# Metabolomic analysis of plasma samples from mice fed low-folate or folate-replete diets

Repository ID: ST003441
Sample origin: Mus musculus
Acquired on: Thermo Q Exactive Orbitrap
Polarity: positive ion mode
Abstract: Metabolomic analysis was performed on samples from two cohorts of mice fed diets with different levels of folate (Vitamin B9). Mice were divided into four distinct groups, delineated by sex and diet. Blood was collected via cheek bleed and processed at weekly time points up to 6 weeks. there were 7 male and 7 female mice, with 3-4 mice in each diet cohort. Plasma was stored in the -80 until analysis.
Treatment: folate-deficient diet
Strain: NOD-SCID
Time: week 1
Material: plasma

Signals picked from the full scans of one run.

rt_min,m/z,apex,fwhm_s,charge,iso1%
13.56,331.165,1.4e5,23,-,-
13.60,147.118,2.6e5,22,-,-
13.60,90.094,2.1e5,21,-,-
13.60,147.065,1.7e5,17,-,-
13.60,131.083,1.5e5,21,-,-
13.60,192.080,1.2e5,25,-,-
13.60,102.091,1.0e5,28,-,-
13.62,147.107,3.3e5,18,-,-
13.62,154.124,1.8e5,22,-,-
13.62,191.103,1.4e5,21,-,-
13.62,147.121,1.1e5,21,-,-
13.62,477.271,8.8e4,18,-,-
13.62,447.347,7.5e4,44,-,-
13.64,85.084,2.0e5,18,-,-
13.64,136.100,1.6e5,19,-,-
13.64,199.091,1.1e5,24,-,-
13.66,148.110,3.2e5,21,-,-
13.66,147.159,1.8e5,16,-,-
13.66,87.399,8.3e4,48,-,-
13.70,337.169,1.3e5,24,-,-
13.70,147.066,1.2e5,10,-,-
13.70,273.068,7.5e4,25,-,-
13.74,251.135,7.5e4,28,-,-
13.76,363.046,1.1e5,31,-,-
13.86,303.214,7.7e4,25,-,-
13.88,231.069,1.2e5,23,-,-
13.92,853.495,3.5e5,13,-,-
13.92,910.194,3.2e5,13,-,-
13.92,235.080,7.7e4,13,-,-
13.95,853.620,3.2e5,6,-,-
13.95,803.231,3.0e5,10,-,-
13.95,980.917,1.6e5,11,-,-
13.97,853.368,4.4e5,10,-,-
13.97,910.129,3.6e5,10,-,-
13.97,975.423,2.4e5,19,-,-
13.97,853.306,2.2e5,24,-,-
13.97,853.680,2.2e5,14,-,-
13.97,758.718,1.9e5,7,-,-
13.99,73.065,7.7e5,36,-,-
13.99,975.207,3.7e5,7,-,-
13.99,853.243,2.1e5,8,-,-
13.99,175.108,1.9e5,14,-,-
13.99,194.085,7.4e4,22,-,-
14.01,175.110,4.6e5,17,-,-
14.01,803.406,3.9e5,7,-,-
14.01,975.494,2.4e5,22,-,-
14.01,212.085,7.1e4,23,-,-
14.03,910.263,3.6e5,22,-,-
14.03,853.557,3.2e5,12,-,-
14.03,975.281,2.8e5,13,-,-
14.03,910.529,2.3e5,16,-,-
14.03,861.059,1.7e5,8,-,-
14.03,175.090,8.8e4,80,-,-
14.05,853.431,3.0e5,22,-,-
14.05,910.593,2.0e5,13,-,-
14.05,918.395,1.8e5,12,-,-
14.05,795.093,1.0e5,8,-,-
14.07,386.206,7.8e5,19,1,15
14.07,910.328,3.7e5,25,-,-
14.07,803.348,2.4e5,19,-,-
14.07,915.792,1.5e5,18,-,-
14.07,408.188,9.3e4,18,-,-
14.07,74.023,7.7e4,14,-,-
14.07,237.081,7.6e4,18,-,-
14.09,219.083,8.7e5,20,-,-
14.09,910.461,3.7e5,22,-,-
14.09,975.063,2.1e5,21,-,-
14.09,213.075,2.1e5,18,-,-
14.09,803.113,1.9e5,16,-,-
14.09,918.260,1.8e5,10,-,-
14.09,138.105,1.8e5,20,-,-
14.09,918.727,9.7e4,14,-,-
14.09,185.135,9.6e4,16,-,-
14.09,75.075,7.4e4,17,-,-
14.11,371.212,7.8e5,14,-,-
14.11,157.108,2.5e5,18,-,-
14.11,860.932,1.4e5,16,-,-
14.11,915.523,1.4e5,18,-,-
14.11,317.059,7.6e4,19,-,-
14.13,184.124,7.4e5,20,-,-
14.13,116.071,6.2e5,24,-,-
14.13,70.065,4.1e5,20,-,-
14.13,910.395,3.0e5,18,-,-
14.13,235.057,2.0e5,17,-,-
14.13,803.171,1.4e5,22,-,-
14.13,931.293,1.3e5,12,-,-
14.15,175.179,3.7e5,16,-,-
14.15,349.230,3.3e5,11,-,-
14.15,179.090,3.2e5,18,-,-
14.15,175.059,2.9e5,21,-,-
14.15,219.109,1.5e5,16,-,-
14.15,918.195,1.3e5,8,-,-
14.15,359.239,9.9e4,10,-,-
14.15,259.075,9.4e4,18,-,-
14.17,175.111,7.6e5,18,-,-
14.17,184.130,2.5e5,19,-,-
14.17,393.194,2.5e5,13,-,-
14.17,381.220,2.1e5,13,-,-
14.17,980.986,1.2e5,17,-,-
14.17,229.091,1.2e5,18,-,-
14.17,372.216,9.8e4,11,-,-
14.19,175.182,3.0e5,14,-,-
14.19,207.109,2.9e5,23,-,-
14.19,975.349,2.8e5,19,-,-
14.19,931.495,2.0e5,8,-,-
14.19,915.661,1.9e5,11,-,-
14.19,167.104,1.8e5,22,-,-
14.19,180.074,1.3e5,19,-,-
14.19,396.214,1.1e5,18,-,-
14.19,916.060,7.2e4,10,-,-
14.21,168.069,2.0e5,14,-,-
14.21,238.115,1.7e5,23,-,-
14.21,931.094,1.3e5,21,-,-
14.21,254.092,1.2e5,16,-,-
14.21,103.955,8.0e4,10,-,-
14.23,253.096,1.1e5,27,-,-
14.25,931.695,8.5e4,10,-,-
14.25,853.240,8.3e4,16,-,-
14.29,877.862,9.9e4,18,-,-
14.29,978.629,8.6e4,10,-,-
14.29,217.107,7.6e4,51,-,-
14.29,126.055,7.3e4,16,-,-
14.29,462.146,7.2e4,91,-,-
14.31,915.520,9.6e4,15,-,-
14.31,844.847,9.3e4,17,-,-
14.37,910.059,1.1e5,7,-,-
14.37,790.622,9.7e4,27,-,-
14.37,731.720,7.7e4,9,-,-
14.39,910.529,1.0e5,6,-,-
14.41,889.318,1.2e5,22,-,-
14.41,822.909,9.9e4,10,-,-
14.43,731.553,7.8e4,12,-,-
14.47,910.395,1.2e5,10,-,-
14.47,849.339,9.9e4,21,2,105
14.47,877.461,8.5e4,13,-,-
14.47,975.490,8.3e4,10,-,-
14.53,659.520,1.2e5,18,-,-
14.55,889.821,1.2e5,10,-,-
14.55,659.377,1.1e5,23,-,-
14.55,659.233,8.9e4,21,-,-
14.55,975.141,7.4e4,9,-,-
14.57,769.104,1.1e5,24,3,88
14.57,769.271,9.4e4,21,-,-
14.59,189.135,7.4e5,17,1,10
14.61,803.647,8.6e4,20,-,-
14.61,787.664,8.6e4,38,-,-
14.61,803.446,8.6e4,15,-,-
14.61,621.066,8.1e4,7,-,-
14.61,922.926,7.4e4,17,-,-
14.63,724.410,8.1e4,18,-,-
14.65,923.129,8.8e4,20,-,-
14.69,142.948,1.1e5,203,-,-
14.69,724.242,1.0e5,18,-,-
14.71,902.017,1.1e5,12,-,-
14.75,803.409,9.4e4,12,-,-
14.75,910.124,7.5e4,18,-,-
14.77,744.584,1.3e5,7,-,-
14.77,220.925,9.1e4,180,-,-
14.83,673.229,4.7e5,111,1,31
14.85,617.178,1.7e5,44,-,-
14.85,212.087,8.4e4,7,-,-
14.96,290.087,2.0e5,95,-,-
14.98,138.055,2.6e5,110,-,-
14.98,212.106,9.6e4,12,-,-
15.00,308.098,7.5e4,50,-,-
15.04,839.642,1.5e5,15,-,-
15.04,839.442,1.3e5,16,-,-
15.04,839.242,1.1e5,20,-,-
15.06,787.664,8.0e4,12,-,-
15.36,172.153,8.0e4,104,-,-
15.46,659.377,7.6e4,15,-,-
15.50,809.586,9.9e4,15,-,-
15.57,391.960,1.1e5,173,-,-
15.63,199.169,8.1e4,39,-,-
15.65,213.094,1.4e5,57,-,-
15.73,703.573,8.2e4,17,-,-
15.77,284.870,2.4e5,17,-,-
15.81,257.933,6.8e5,18,-,-
15.81,262.888,4.4e5,19,-,-
15.81,306.852,7.8e4,16,-,-
15.81,308.090,7.0e4,9,-,-
15.83,337.899,2.2e5,15,-,-
15.85,212.103,1.7e5,46,-,-
15.85,384.221,7.3e4,53,-,-
15.87,342.854,1.0e5,15,-,-
15.87,162.929,7.6e4,83,-,-
15.89,125.107,7.1e4,13,-,-
15.93,133.097,7.7e4,74,-,-
15.93,190.050,7.1e4,71,-,-
15.95,217.107,8.5e4,165,-,-
15.95,141.051,7.7e4,127,-,-
15.97,212.081,8.8e4,28,-,-
16.01,212.176,9.4e4,62,-,-
16.01,755.524,8.1e4,7,-,-
16.01,226.180,7.1e4,189,-,-
16.03,165.088,1.6e5,141,-,-
16.03,139.018,8.5e4,180,-,-
16.05,173.137,7.8e4,36,-,-
16.11,212.081,9.5e4,7,-,-
16.17,789.617,8.5e4,16,-,-
16.21,213.094,1.5e5,7,-,-
16.21,762.591,1.0e5,10,-,-
16.23,327.008,2.0e5,338,-,-
16.23,311.945,1.0e5,164,-,-
16.23,318.938,8.6e4,105,-,-
16.25,212.105,2.4e5,74,-,-
16.25,142.086,7.4e4,22,-,-
16.27,215.094,1.4e5,140,-,-
16.29,164.067,9.1e4,210,-,-
16.29,133.097,8.1e4,66,-,-
16.29,199.169,7.3e4,28,-,-
16.31,331.002,1.0e5,62,-,-
16.38,212.081,8.3e4,11,-,-
16.42,165.114,1.5e5,164,-,-
16.42,524.371,7.3e4,18,-,-
16.42,218.936,7.3e4,53,-,-
16.44,162.076,7.6e4,74,-,-
16.46,212.104,2.2e5,77,-,-
16.46,172.153,8.7e4,98,-,-
16.46,192.131,7.4e4,43,-,-
16.48,128.071,8.4e4,202,-,-
16.50,136.062,7.2e4,26,-,-
16.52,278.903,9.2e4,167,-,-
16.56,184.073,7.2e4,29,-,-
16.58,351.937,1.2e5,103,-,-
16.58,703.573,1.0e5,85,-,-
16.60,212.128,7.1e4,19,-,-
16.64,156.077,4.4e5,147,-,-
16.64,104.071,3.4e5,141,-,-
16.64,205.086,1.1e5,182,-,-
16.64,822.216,9.5e4,11,-,-
16.66,396.915,1.4e5,179,-,-
16.70,452.880,8.9e4,108,-,-
16.72,230.140,2.6e5,326,-,-
16.78,97.991,1.3e5,230,-,-
16.78,261.121,1.1e5,146,-,-
16.78,375.937,1.0e5,143,-,-
16.78,233.968,9.2e4,145,-,-
16.78,674.230,7.6e4,34,-,-
16.78,434.334,7.2e4,24,-,-
16.80,304.899,1.1e5,187,-,-
16.80,400.887,1.0e5,146,-,-
16.80,171.138,9.8e4,214,-,-
16.82,352.909,8.3e4,39,-,-
16.84,755.633,1.9e5,12,-,-
16.84,86.060,1.2e5,182,-,-
16.84,274.932,1.1e5,121,-,-
16.84,190.050,7.1e4,63,-,-
16.86,382.876,1.3e5,159,-,-
16.86,173.117,9.0e4,160,-,-
16.90,149.060,9.0e4,151,-,-
16.90,378.901,7.0e4,27,-,-
16.92,172.133,6.5e5,155,-,-
16.92,193.095,1.8e5,90,-,-
16.92,166.098,1.5e5,172,-,-
16.92,212.109,1.1e5,132,-,-
16.94,212.087,2.4e5,102,-,-
16.94,130.159,9.3e4,143,-,-
16.98,212.106,2.7e5,62,-,-
16.98,274.944,9.2e4,87,-,-
16.98,462.146,7.9e4,19,-,-
17.00,125.071,5.9e5,302,-,-
17.00,74.060,1.1e5,171,-,-
17.00,198.001,9.1e4,143,-,-
17.00,318.938,7.2e4,44,-,-
17.04,173.137,8.0e4,75,-,-
17.06,965.710,8.8e4,11,-,-
17.08,352.921,8.9e4,106,-,-
17.08,199.169,7.9e4,23,-,-
17.08,812.612,7.2e4,16,-,-
17.14,400.244,1.5e5,208,-,-
17.14,212.177,1.1e5,28,-,-
17.14,322.910,9.1e4,173,-,-
17.14,406.202,8.0e4,10,-,-
17.14,277.199,7.8e4,130,-,-
17.17,109.101,1.5e5,124,-,-
17.17,186.124,1.1e5,125,-,-
17.17,154.044,8.9e4,80,-,-
17.19,155.107,2.3e5,149,-,-
17.19,110.071,7.2e4,131,-,-
17.21,168.138,1.8e5,148,-,-
17.21,241.155,1.1e5,147,-,-
17.25,168.069,3.3e5,34,-,-
17.25,445.165,2.0e5,87,-,-
17.25,143.040,1.6e5,163,-,-
17.27,228.196,2.8e5,196,-,-
17.31,212.174,8.2e4,8,-,-
17.35,113.071,8.7e4,132,-,-
17.37,152.047,2.3e5,145,-,-
17.37,139.018,7.9e4,11,-,-
17.39,300.885,7.1e4,13,-,-
17.41,374.903,1.9e5,68,-,-
17.43,212.081,1.1e5,49,-,-
17.43,162.076,7.8e4,24,-,-
17.45,233.915,1.9e5,133,-,-
17.45,329.005,1.8e5,227,-,-
17.45,438.841,8.3e4,66,-,-
17.47,239.139,4.2e5,193,1,16
17.47,276.196,3.2e5,197,-,-
17.47,194.085,2.7e5,136,-,-
17.49,139.050,9.6e4,148,-,-
17.49,244.933,8.9e4,146,-,-
17.49,462.146,7.3e4,28,-,-
17.49,297.960,7.3e4,85,-,-
17.51,162.929,1.1e5,89,-,-
17.55,257.149,1.1e5,148,-,-
17.55,136.950,7.1e4,33,-,-
17.57,172.116,1.3e5,163,-,-
17.59,235.913,1.9e5,127,-,-
17.59,164.930,1.6e5,51,-,-
17.59,296.926,1.1e5,40,-,-
17.59,212.176,1.1e5,11,-,-
17.59,266.915,8.1e4,21,-,-
17.61,146.980,8.2e5,185,-,-
17.61,95.060,8.1e5,184,-,-
17.61,236.073,3.1e5,127,-,-
17.61,202.922,2.2e5,32,-,-
17.61,186.944,1.9e5,32,-,-
17.61,121.966,1.7e5,153,-,-
17.61,186.912,1.3e5,10,-,-
17.61,268.893,1.1e5,15,-,-
17.61,202.934,9.5e4,9,-,-
17.63,235.080,5.0e5,129,-,-
17.63,405.199,3.3e5,92,-,-
17.63,250.892,1.5e5,10,-,-
17.63,290.884,1.4e5,8,-,-
17.63,226.937,1.1e5,16,-,-
17.63,292.908,1.1e5,8,-,-
17.63,308.886,8.6e4,8,-,-
17.65,158.154,1.7e5,143,-,-
17.65,226.905,1.2e5,8,-,-
17.65,374.857,7.5e4,5,-,-
17.67,125.107,7.8e4,105,-,-
17.71,190.050,7.9e4,25,-,-
17.77,253.059,1.2e5,8,-,-
17.79,203.223,2.8e5,159,-,-
17.81,194.115,3.3e5,12,-,-
17.81,202.180,2.1e5,148,-,-
17.83,128.914,9.2e5,6,-,-
17.83,180.964,1.8e5,31,-,-
17.85,413.873,2.6e5,16,-,-
17.85,131.107,2.5e5,184,-,-
17.87,128.938,3.4e5,14,-,-
17.87,465.886,3.1e5,18,-,-
17.87,128.943,3.0e5,20,-,-
17.87,504.849,2.6e5,20,-,-
17.89,769.809,5.4e5,15,-,-
17.89,509.849,4.9e5,15,-,-
17.89,886.764,4.1e5,17,-,-
17.89,959.755,4.0e5,18,-,-
17.89,169.980,3.9e5,17,-,-
17.89,655.831,3.3e5,16,-,-
17.89,910.721,2.9e5,17,-,-
17.89,73.196,2.1e5,8,-,-
17.89,297.921,2.0e5,23,-,-
17.89,712.256,1.8e5,13,-,-
17.89,214.029,1.3e5,21,-,-
17.90,274.894,7.8e5,18,-,-
17.90,213.110,7.8e5,21,-,-
17.90,731.751,7.7e5,12,-,-
17.90,234.905,6.8e5,18,-,-
17.90,128.945,6.6e5,15,-,-
17.90,771.782,6.0e5,16,-,-
17.90,866.726,5.5e5,13,-,-
17.90,864.782,5.4e5,17,2,54
17.90,234.927,5.3e5,7,-,-
17.90,128.964,5.1e5,12,-,-
17.90,932.702,4.4e5,15,-,-
17.90,674.836,4.3e5,10,-,-
17.90,751.773,4.3e5,15,-,-
17.90,762.763,4.0e5,16,-,-
17.90,292.921,3.7e5,18,-,-
17.90,234.822,3.1e5,18,-,-
17.90,970.746,2.9e5,16,-,-
17.90,433.331,2.9e5,504,-,-
17.90,317.916,2.8e5,16,-,-
17.90,666.321,2.7e5,16,2,79
17.90,542.321,2.6e5,17,-,-
17.90,582.339,2.1e5,10,-,-
17.90,70.754,1.8e5,13,-,-
17.90,634.847,1.8e5,7,-,-
17.90,102.974,1.7e5,13,-,-
17.90,75.200,1.6e5,13,-,-
17.92,612.837,9.6e5,15,-,-
17.92,884.793,9.0e5,13,-,-
17.92,685.827,8.2e5,14,-,-
17.92,875.773,6.9e5,10,-,-
17.92,950.737,5.3e5,13,-,-
17.92,447.347,3.9e5,17,-,-
17.92,553.312,3.5e5,9,-,-
17.92,823.293,3.3e5,7,-,-
17.92,822.740,3.3e5,14,-,-
17.92,679.272,2.6e5,6,-,-
17.92,613.339,2.5e5,10,-,-
17.92,781.302,2.2e5,9,-,-
17.94,844.774,1.1e6,15,-,-
17.94,707.810,1.0e6,14,-,-
17.94,526.883,1.0e6,18,-,-
17.94,171.099,1.0e6,20,-,-
17.94,656.801,8.8e5,12,-,-
